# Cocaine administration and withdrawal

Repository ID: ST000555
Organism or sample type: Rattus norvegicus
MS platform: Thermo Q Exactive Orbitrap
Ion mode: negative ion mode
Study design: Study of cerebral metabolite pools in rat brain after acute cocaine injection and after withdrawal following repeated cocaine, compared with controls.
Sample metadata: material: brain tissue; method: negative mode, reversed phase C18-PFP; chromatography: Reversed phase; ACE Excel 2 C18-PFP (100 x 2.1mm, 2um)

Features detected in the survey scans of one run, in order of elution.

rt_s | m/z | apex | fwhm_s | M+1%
232 | 999.6 | 1.0e4 | 4 | -
232 | 998.7 | 9.9e3 | 4 | -
232 | 708.2 | 9.8e3 | 3 | -
232 | 986.9 | 6.2e3 | 2 | -
232 | 945.0 | 5.3e3 | 2 | -
232 | 762.6 | 3.4e4 | 2 | 8
232 | 609.9 | 2.7e4 | 2 | -
232 | 749.0 | 2.0e4 | 2 | 16
232 | 987.5 | 1.5e4 | 3 | -
232 | 599.1 | 9.9e3 | 3 | -
232 | 363.2 | 6.9e3 | 3 | -
232 | 860.5 | 6.8e3 | 3 | -
233 | 346.1 | 2.0e4 | 2 | 22
233 | 650.6 | 1.5e4 | 3 | 10
233 | 744.7 | 1.2e4 | 2 | -
233 | 993.2 | 5.7e3 | 3 | -
233 | 570.4 | 5.2e3 | 2 | -
233 | 477.4 | 2.9e4 | 2 | 38
233 | 813.4 | 1.5e4 | 3 | -
233 | 238.3 | 6.0e3 | 2 | -
233 | 808.3 | 5.5e3 | 3 | -
234 | 430.3 | 8.5e3 | 3 | 40
234 | 647.4 | 9.9e3 | 3 | -
234 | 697.9 | 9.0e3 | 2 | -
234 | 930.8 | 5.8e3 | 2 | 28
235 | 636.4 | 8.2e3 | 4 | -
235 | 167.0 | 6.2e3 | 27 | -
235 | 809.6 | 1.6e4 | 2 | -
235 | 885.0 | 9.9e3 | 4 | -
235 | 373.3 | 8.3e3 | 2 | -
235 | 350.2 | 7.2e3 | 2 | -
235 | 198.1 | 5.6e3 | 2 | -
236 | 647.7 | 3.1e4 | 2 | -
236 | 863.8 | 2.2e4 | 2 | 41
236 | 586.2 | 1.6e4 | 2 | -
236 | 758.7 | 1.2e4 | 3 | -
236 | 852.8 | 1.4e4 | 2 | -
236 | 639.4 | 8.0e3 | 3 | -
236 | 781.8 | 8.0e3 | 3 | -
236 | 483.4 | 6.8e3 | 2 | 28
